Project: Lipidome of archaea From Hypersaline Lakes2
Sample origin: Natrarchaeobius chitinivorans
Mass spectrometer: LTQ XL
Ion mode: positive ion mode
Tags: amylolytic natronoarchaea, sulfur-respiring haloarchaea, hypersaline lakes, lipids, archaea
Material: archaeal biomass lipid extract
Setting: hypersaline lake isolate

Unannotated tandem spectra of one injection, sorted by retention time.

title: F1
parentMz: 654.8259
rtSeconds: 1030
mz_array: [474.473, 635.425, 373.354, 636.559, 492.550, 476.685, 374.358, 611.873, 637.407, 475.561, 388.336, 603.042, 617.437, 345.193, 155.168, 580.299, 517.358, 583.134, 372.719, 431.161, 568.768, 449.353]
intensity_array: [1.000, 0.763, 0.743, 0.473, 0.398, 0.349, 0.292, 0.136, 0.102, 0.092, 0.089, 0.086, 0.072, 0.068, 0.065, 0.058, 0.056, 0.054, 0.051, 0.050, 0.050, 0.049]

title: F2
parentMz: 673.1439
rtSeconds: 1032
mz_array: [620.938, 654.630, 655.543, 611.952, 510.427, 622.020, 259.168, 345.085, 511.522, 578.024, 431.332, 569.580, 568.751, 155.174, 380.270, 173.136, 466.174, 613.115, 656.606, 603.218, 240.898, 493.543]
intensity_array: [1.000, 0.832, 0.523, 0.300, 0.278, 0.199, 0.151, 0.112, 0.086, 0.086, 0.068, 0.066, 0.063, 0.060, 0.056, 0.053, 0.052, 0.052, 0.044, 0.043, 0.043, 0.039]

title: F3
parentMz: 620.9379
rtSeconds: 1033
mz_array: [577.896, 568.702, 569.442, 345.180, 603.287, 259.043, 525.991, 534.752, 155.156, 276.302, 241.076, 578.897, 552.456, 517.043, 560.429, 294.195, 611.706, 431.375, 570.434, 380.268]
intensity_array: [1.000, 0.330, 0.263, 0.156, 0.148, 0.146, 0.126, 0.110, 0.106, 0.102, 0.101, 0.093, 0.077, 0.076, 0.066, 0.057, 0.057, 0.049, 0.048, 0.043]

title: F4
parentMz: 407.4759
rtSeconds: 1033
mz_array: [360.380, 361.386]
intensity_array: [1.000, 0.267]

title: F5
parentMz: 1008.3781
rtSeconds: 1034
mz_array: [327.035, 1005.782, 240.942, 988.684, 584.729, 345.238, 671.221, 724.491, 756.966, 603.061, 638.500, 1006.582, 449.261, 842.943, 775.788, 498.898, 517.332, 431.282, 585.406, 688.829, 860.721, 412.924]
intensity_array: [1.000, 0.839, 0.759, 0.749, 0.558, 0.499, 0.474, 0.451, 0.430, 0.422, 0.412, 0.380, 0.367, 0.329, 0.319, 0.314, 0.307, 0.302, 0.296, 0.295, 0.294, 0.285]

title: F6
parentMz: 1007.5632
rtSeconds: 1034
mz_array: [987.434, 1005.742, 327.035, 584.723, 240.983, 724.457, 431.286, 689.145, 774.878, 990.058, 645.629, 498.817, 585.328, 413.160, 817.991, 412.349, 517.365, 345.256, 756.608, 842.942, 988.717, 503.534]
intensity_array: [1.000, 0.962, 0.944, 0.874, 0.694, 0.644, 0.619, 0.588, 0.475, 0.435, 0.431, 0.422, 0.421, 0.419, 0.389, 0.385, 0.381, 0.361, 0.357, 0.350, 0.345, 0.344]

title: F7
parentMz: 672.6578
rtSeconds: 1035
mz_array: [620.958, 654.713, 655.507, 653.686, 510.480, 611.755, 259.081, 345.184, 621.920, 612.487, 492.671, 568.794, 577.983, 155.141, 466.273, 431.328, 240.980, 517.222, 380.156, 173.022, 569.526, 552.229]
intensity_array: [1.000, 0.580, 0.372, 0.275, 0.167, 0.144, 0.135, 0.127, 0.127, 0.117, 0.077, 0.071, 0.068, 0.055, 0.051, 0.047, 0.047, 0.046, 0.043, 0.041, 0.040, 0.032]

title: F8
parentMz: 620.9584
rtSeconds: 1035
mz_array: [577.878, 568.948, 259.216, 345.287, 155.031, 578.885, 534.615, 525.948, 276.147, 466.373, 535.257, 604.078, 603.148, 431.107, 570.298, 173.127, 560.507, 517.189, 380.155, 294.244, 327.272, 346.066]
intensity_array: [1.000, 0.388, 0.151, 0.112, 0.104, 0.098, 0.096, 0.086, 0.071, 0.064, 0.058, 0.053, 0.052, 0.051, 0.050, 0.046, 0.043, 0.043, 0.039, 0.032, 0.030, 0.030]

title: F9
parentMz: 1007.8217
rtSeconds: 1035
mz_array: [1005.670, 327.094, 670.899, 584.947, 724.209, 517.178, 499.004, 989.662, 990.678, 672.071, 810.545, 240.983, 620.830, 645.981, 756.980, 503.423, 603.413, 982.676, 449.195, 259.301, 988.568, 896.361]
intensity_array: [1.000, 0.579, 0.493, 0.487, 0.427, 0.425, 0.344, 0.315, 0.304, 0.302, 0.298, 0.297, 0.276, 0.268, 0.265, 0.242, 0.240, 0.229, 0.214, 0.210, 0.208, 0.205]

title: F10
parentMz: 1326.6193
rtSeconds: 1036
mz_array: [603.546, 517.146, 689.285, 775.310, 1223.360, 1291.381, 670.895, 861.421, 431.267, 707.203, 345.104, 1309.322, 947.283, 326.919, 1292.458, 1205.414, 584.977, 1033.432, 498.840, 413.026, 793.184, 1119.105]
intensity_array: [1.000, 0.973, 0.776, 0.711, 0.655, 0.644, 0.642, 0.639, 0.587, 0.471, 0.450, 0.446, 0.425, 0.380, 0.355, 0.351, 0.316, 0.314, 0.305, 0.295, 0.285, 0.273]

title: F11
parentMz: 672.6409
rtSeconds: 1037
mz_array: [621.112, 654.742, 655.537, 612.000, 653.809, 259.096, 345.173, 510.492, 620.508, 577.856, 431.213, 568.745, 380.270, 612.875, 569.417, 492.703, 155.186, 466.291, 173.102, 241.028, 603.387, 294.235]
intensity_array: [1.000, 0.444, 0.318, 0.297, 0.232, 0.156, 0.122, 0.117, 0.097, 0.076, 0.067, 0.066, 0.062, 0.053, 0.049, 0.048, 0.048, 0.046, 0.044, 0.043, 0.039, 0.039]

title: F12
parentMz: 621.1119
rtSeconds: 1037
mz_array: [577.682, 578.428, 568.985, 259.163, 526.071, 345.173, 173.186, 155.150, 535.026, 603.362, 569.961, 294.190, 363.308, 380.140, 517.472, 240.949, 346.231, 611.911, 431.387, 466.253, 579.344, 560.705]
intensity_array: [1.000, 0.590, 0.563, 0.207, 0.191, 0.159, 0.133, 0.129, 0.124, 0.123, 0.115, 0.104, 0.084, 0.079, 0.077, 0.074, 0.064, 0.059, 0.052, 0.051, 0.048, 0.048]

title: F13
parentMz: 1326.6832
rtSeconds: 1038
mz_array: [689.284, 603.177, 517.179, 775.249, 431.204, 1223.458, 861.193, 756.894, 947.376, 499.098, 671.010, 793.356, 1033.231, 585.046, 621.293, 345.186, 1291.500, 1224.421, 879.218, 326.852, 1205.262, 413.000]
intensity_array: [1.000, 0.933, 0.839, 0.781, 0.757, 0.698, 0.549, 0.496, 0.479, 0.431, 0.431, 0.348, 0.345, 0.335, 0.332, 0.309, 0.291, 0.288, 0.285, 0.281, 0.277, 0.271]

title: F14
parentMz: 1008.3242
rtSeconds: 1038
mz_array: [1005.714, 326.796, 989.900, 585.137, 756.909, 498.952, 982.430, 671.048, 988.883, 431.311, 843.384, 535.285, 241.182, 638.390, 603.115, 345.306, 672.161, 896.554, 413.126, 552.352, 621.264, 503.525]
intensity_array: [1.000, 0.922, 0.711, 0.499, 0.488, 0.478, 0.478, 0.439, 0.424, 0.415, 0.383, 0.342, 0.339, 0.338, 0.318, 0.301, 0.293, 0.292, 0.262, 0.250, 0.241, 0.240]

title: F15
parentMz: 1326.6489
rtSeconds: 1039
mz_array: [517.206, 775.306, 689.173, 603.223, 431.215, 1223.312, 861.239, 947.264, 756.983, 1033.301, 671.101, 345.218, 1291.258, 621.243, 793.333, 965.289, 584.917, 707.120, 498.939, 1119.239, 326.813, 928.978]
intensity_array: [1.000, 0.827, 0.824, 0.821, 0.804, 0.602, 0.578, 0.500, 0.500, 0.471, 0.421, 0.400, 0.398, 0.382, 0.377, 0.362, 0.355, 0.347, 0.340, 0.336, 0.336, 0.329]

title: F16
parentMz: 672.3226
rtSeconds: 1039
mz_array: [620.767, 654.734, 621.438, 655.479, 611.751, 653.598, 259.148, 345.098, 612.396, 510.504, 568.969, 577.733, 466.180, 431.200, 380.134, 173.177, 155.105, 517.298, 603.365, 652.951, 240.972, 276.165]
intensity_array: [1.000, 0.715, 0.529, 0.427, 0.309, 0.295, 0.194, 0.180, 0.171, 0.140, 0.138, 0.116, 0.089, 0.087, 0.083, 0.076, 0.075, 0.058, 0.054, 0.051, 0.048, 0.045]

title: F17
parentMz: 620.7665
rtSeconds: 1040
mz_array: [577.747, 568.935, 578.406, 259.218, 603.387, 534.902, 526.049, 345.220, 155.178, 173.184, 560.270, 517.284, 276.266, 241.072, 294.255, 380.306, 431.207, 466.243, 611.869, 579.247, 327.039]
intensity_array: [1.000, 0.459, 0.403, 0.220, 0.181, 0.158, 0.133, 0.132, 0.122, 0.079, 0.072, 0.070, 0.066, 0.058, 0.057, 0.054, 0.052, 0.050, 0.049, 0.046, 0.030]

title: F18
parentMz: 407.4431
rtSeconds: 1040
mz_array: [360.386, 361.408]
intensity_array: [1.000, 0.224]

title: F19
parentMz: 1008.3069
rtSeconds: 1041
mz_array: [1005.818, 326.954, 1006.731, 240.992, 498.848, 989.428, 670.801, 724.391, 990.796, 689.534, 503.532, 988.418, 585.289, 345.238, 412.837, 449.368, 774.713, 259.233, 756.778, 517.358, 991.817, 947.493]
intensity_array: [1.000, 0.757, 0.670, 0.631, 0.490, 0.457, 0.413, 0.396, 0.379, 0.367, 0.355, 0.332, 0.328, 0.312, 0.287, 0.284, 0.277, 0.275, 0.272, 0.245, 0.242, 0.225]

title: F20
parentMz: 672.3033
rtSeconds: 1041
mz_array: [620.783, 654.779, 621.425, 655.571, 653.475, 611.667, 259.134, 612.474, 568.972, 345.222, 510.424, 431.245, 577.678, 155.098, 380.166, 173.101, 466.343, 517.344, 240.967, 492.653, 578.331, 603.275]
intensity_array: [1.000, 0.745, 0.551, 0.328, 0.307, 0.255, 0.222, 0.201, 0.150, 0.148, 0.094, 0.090, 0.079, 0.075, 0.069, 0.068, 0.067, 0.067, 0.057, 0.053, 0.047, 0.045]

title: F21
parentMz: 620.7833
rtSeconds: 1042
mz_array: [577.651, 568.957, 578.477, 259.097, 345.195, 603.266, 534.608, 155.059, 380.166, 431.347, 526.454, 173.133, 276.335, 240.974, 517.503, 525.826, 611.690, 466.252, 327.080, 552.477, 585.080, 294.217]
intensity_array: [1.000, 0.510, 0.397, 0.162, 0.154, 0.132, 0.097, 0.090, 0.075, 0.069, 0.064, 0.057, 0.056, 0.053, 0.051, 0.051, 0.049, 0.048, 0.043, 0.042, 0.038, 0.033]

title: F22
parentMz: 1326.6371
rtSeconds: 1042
mz_array: [689.279, 603.291, 775.270, 517.202, 1223.370, 431.356, 861.135, 947.220, 585.035, 345.177, 707.229, 499.037, 1291.282, 1033.363, 1224.485, 879.326, 793.245, 670.916, 1205.414, 757.042, 1292.313, 842.864]
intensity_array: [1.000, 0.941, 0.891, 0.873, 0.599, 0.589, 0.535, 0.531, 0.448, 0.448, 0.433, 0.410, 0.395, 0.383, 0.366, 0.363, 0.351, 0.340, 0.339, 0.336, 0.333, 0.323]

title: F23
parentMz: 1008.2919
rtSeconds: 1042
mz_array: [1005.716, 990.631, 989.684, 842.874, 326.995, 503.454, 240.959, 860.929, 412.750, 585.391, 988.484, 498.818, 756.862, 671.180, 724.424, 947.021, 638.326, 431.280, 950.269, 929.196, 584.510, 689.318]
intensity_array: [1.000, 0.763, 0.736, 0.576, 0.564, 0.513, 0.494, 0.494, 0.450, 0.445, 0.421, 0.417, 0.402, 0.399, 0.323, 0.322, 0.310, 0.307, 0.307, 0.300, 0.297, 0.286]

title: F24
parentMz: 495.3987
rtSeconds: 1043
mz_array: [327.276, 301.181, 133.142, 257.300, 221.084, 227.219, 407.453, 451.471, 328.264, 265.210, 302.275, 213.119, 309.281, 117.143, 283.242, 408.490, 452.460, 239.005, 345.147, 228.260]
intensity_array: [1.000, 0.581, 0.484, 0.379, 0.228, 0.208, 0.203, 0.143, 0.138, 0.121, 0.117, 0.086, 0.085, 0.073, 0.066, 0.063, 0.046, 0.044, 0.043, 0.031]

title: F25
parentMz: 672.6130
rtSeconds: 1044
mz_array: [620.950, 654.931, 259.141, 611.630, 612.438, 653.462, 655.837, 621.976, 345.215, 568.966, 431.215, 510.414, 155.150, 173.081, 380.257, 466.183, 517.227, 240.874, 578.581, 294.220]
intensity_array: [1.000, 0.649, 0.164, 0.164, 0.157, 0.153, 0.131, 0.112, 0.087, 0.087, 0.058, 0.053, 0.049, 0.048, 0.047, 0.042, 0.040, 0.037, 0.035, 0.033]

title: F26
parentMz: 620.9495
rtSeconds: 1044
mz_array: [577.920, 568.945, 259.124, 525.836, 345.350, 535.351, 603.378, 173.188, 534.627, 578.907, 155.124, 431.250, 569.892, 294.172, 241.067, 517.246, 276.256]
intensity_array: [1.000, 0.382, 0.175, 0.126, 0.121, 0.102, 0.091, 0.081, 0.075, 0.074, 0.070, 0.063, 0.063, 0.058, 0.052, 0.042, 0.033]

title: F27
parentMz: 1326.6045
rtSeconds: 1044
mz_array: [603.172, 775.286, 517.307, 689.195, 431.303, 1291.321, 1223.294, 861.346, 947.309, 345.241, 756.888, 1033.252, 793.319, 707.222, 584.907, 327.021, 776.353, 1205.160, 1309.594, 1292.225, 621.162, 843.019]
intensity_array: [1.000, 0.942, 0.926, 0.726, 0.679, 0.651, 0.587, 0.572, 0.555, 0.512, 0.492, 0.466, 0.386, 0.375, 0.372, 0.346, 0.333, 0.324, 0.318, 0.314, 0.292, 0.290]

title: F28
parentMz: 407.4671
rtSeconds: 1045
mz_array: [360.413, 361.382]
intensity_array: [1.000, 0.242]

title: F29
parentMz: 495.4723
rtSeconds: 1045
mz_array: [327.238, 301.169, 133.107, 257.312, 177.174, 407.379, 221.220, 451.445, 328.235, 309.299, 302.296, 265.244, 213.222, 239.264, 408.451, 283.340, 222.242, 389.259]
intensity_array: [1.000, 0.557, 0.463, 0.331, 0.329, 0.243, 0.228, 0.160, 0.153, 0.107, 0.103, 0.099, 0.080, 0.049, 0.048, 0.038, 0.031, 0.031]

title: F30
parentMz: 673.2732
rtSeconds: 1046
mz_array: [620.738, 621.584, 654.680, 655.595, 259.167, 612.394, 611.750, 345.197, 568.894, 577.921, 510.411, 380.260, 466.289, 656.709, 431.211, 294.241, 173.177, 155.145, 240.998, 517.251, 603.189, 552.301]
intensity_array: [1.000, 0.681, 0.589, 0.572, 0.230, 0.229, 0.214, 0.157, 0.147, 0.108, 0.090, 0.074, 0.072, 0.068, 0.066, 0.058, 0.054, 0.053, 0.052, 0.050, 0.044, 0.041]
